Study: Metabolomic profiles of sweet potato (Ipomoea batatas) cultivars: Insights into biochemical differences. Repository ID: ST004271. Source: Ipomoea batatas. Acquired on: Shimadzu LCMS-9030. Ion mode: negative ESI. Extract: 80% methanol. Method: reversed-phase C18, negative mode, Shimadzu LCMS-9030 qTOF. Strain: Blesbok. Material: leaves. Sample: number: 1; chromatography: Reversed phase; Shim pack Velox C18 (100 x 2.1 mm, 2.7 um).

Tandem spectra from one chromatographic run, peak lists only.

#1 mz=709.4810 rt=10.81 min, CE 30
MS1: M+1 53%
strong (>30%): 279.2323
medium (5-30%): 709.4850

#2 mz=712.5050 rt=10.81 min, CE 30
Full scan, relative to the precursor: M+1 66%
strong (>30%): 277.2190
medium (5-30%): 138.2528

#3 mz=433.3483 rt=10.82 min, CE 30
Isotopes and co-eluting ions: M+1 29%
strong (>30%): 265.1565 433.3475
medium (5-30%): 406.3640

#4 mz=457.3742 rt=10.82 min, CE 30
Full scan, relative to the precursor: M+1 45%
strong (>30%): 385.3160
medium (5-30%): 367.3029 457.3738

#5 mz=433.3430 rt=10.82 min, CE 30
strong (>30%): 152.9954 433.3459
medium (5-30%): 265.1598

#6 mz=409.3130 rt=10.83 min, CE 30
strong (>30%): 409.3116
medium (5-30%): 335.2383

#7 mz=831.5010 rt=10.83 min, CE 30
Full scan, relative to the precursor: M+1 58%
strong (>30%): 831.5077
medium (5-30%): 255.2331 391.2234

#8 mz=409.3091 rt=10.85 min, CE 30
strong (>30%): 409.3114
weak (<5%): 162.9923

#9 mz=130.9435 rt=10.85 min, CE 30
strong (>30%): 100.9329

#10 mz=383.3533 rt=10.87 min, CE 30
strong (>30%): 337.3478

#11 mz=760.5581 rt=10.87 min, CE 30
strong (>30%): 714.5518

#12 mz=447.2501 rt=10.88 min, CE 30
strong (>30%): 279.2331

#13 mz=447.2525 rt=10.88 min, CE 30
strong (>30%): 279.2324

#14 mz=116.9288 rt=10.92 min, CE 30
strong (>30%): 100.9254

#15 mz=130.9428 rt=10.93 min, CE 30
strong (>30%): 100.9320

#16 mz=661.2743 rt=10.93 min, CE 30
strong (>30%): 255.2329
medium (5-30%): 152.9952 171.0068 433.2372

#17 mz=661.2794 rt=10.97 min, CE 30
strong (>30%): 255.2328
medium (5-30%): 152.9953 171.0077 423.2516 433.2342 661.2733

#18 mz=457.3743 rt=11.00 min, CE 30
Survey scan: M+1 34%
strong (>30%): 385.3161
medium (5-30%): 457.3742

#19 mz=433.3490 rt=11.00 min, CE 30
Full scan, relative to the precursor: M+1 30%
strong (>30%): 152.9954 265.1591 433.3441

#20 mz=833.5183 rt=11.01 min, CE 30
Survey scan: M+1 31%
strong (>30%): 833.5164
medium (5-30%): 255.2340

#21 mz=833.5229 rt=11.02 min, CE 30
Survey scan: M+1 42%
strong (>30%): 833.5159
medium (5-30%): 241.0097

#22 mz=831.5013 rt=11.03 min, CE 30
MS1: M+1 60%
strong (>30%): 831.5071

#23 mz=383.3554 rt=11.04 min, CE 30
strong (>30%): 337.3459

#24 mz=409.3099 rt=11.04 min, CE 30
strong (>30%): 409.3103

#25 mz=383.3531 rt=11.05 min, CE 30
strong (>30%): 337.3483 383.3551

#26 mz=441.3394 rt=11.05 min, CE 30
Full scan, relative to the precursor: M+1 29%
strong (>30%): 145.0274 441.3423

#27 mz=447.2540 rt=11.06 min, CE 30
strong (>30%): 279.2333

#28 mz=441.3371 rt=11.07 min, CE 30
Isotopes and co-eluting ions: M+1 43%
strong (>30%): 441.3392
medium (5-30%): 145.0304

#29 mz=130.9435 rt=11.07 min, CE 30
strong (>30%): 100.9332

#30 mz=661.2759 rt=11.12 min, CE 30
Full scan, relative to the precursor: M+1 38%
strong (>30%): 255.2338 433.2373
medium (5-30%): 152.9944 171.0076

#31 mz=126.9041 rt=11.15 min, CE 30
strong (>30%): 126.9053

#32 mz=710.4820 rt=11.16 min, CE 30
strong (>30%): 279.2320 280.2392

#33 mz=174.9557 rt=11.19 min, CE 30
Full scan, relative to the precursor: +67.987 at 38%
strong (>30%): 118.9647

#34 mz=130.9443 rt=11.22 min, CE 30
strong (>30%): 100.9324

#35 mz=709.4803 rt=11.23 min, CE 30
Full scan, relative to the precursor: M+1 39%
strong (>30%): 279.2324

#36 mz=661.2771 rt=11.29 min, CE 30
strong (>30%): 152.9968 171.0072
medium (5-30%): 227.0279

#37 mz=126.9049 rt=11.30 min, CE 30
strong (>30%): 113.0952

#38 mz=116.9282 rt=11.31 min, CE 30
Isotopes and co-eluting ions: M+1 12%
strong (>30%): 100.9253

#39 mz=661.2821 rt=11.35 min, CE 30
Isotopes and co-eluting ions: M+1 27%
strong (>30%): 152.9956 171.0058 433.2390

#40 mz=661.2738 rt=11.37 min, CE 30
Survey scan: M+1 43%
strong (>30%): 152.9943 170.1499 171.0060
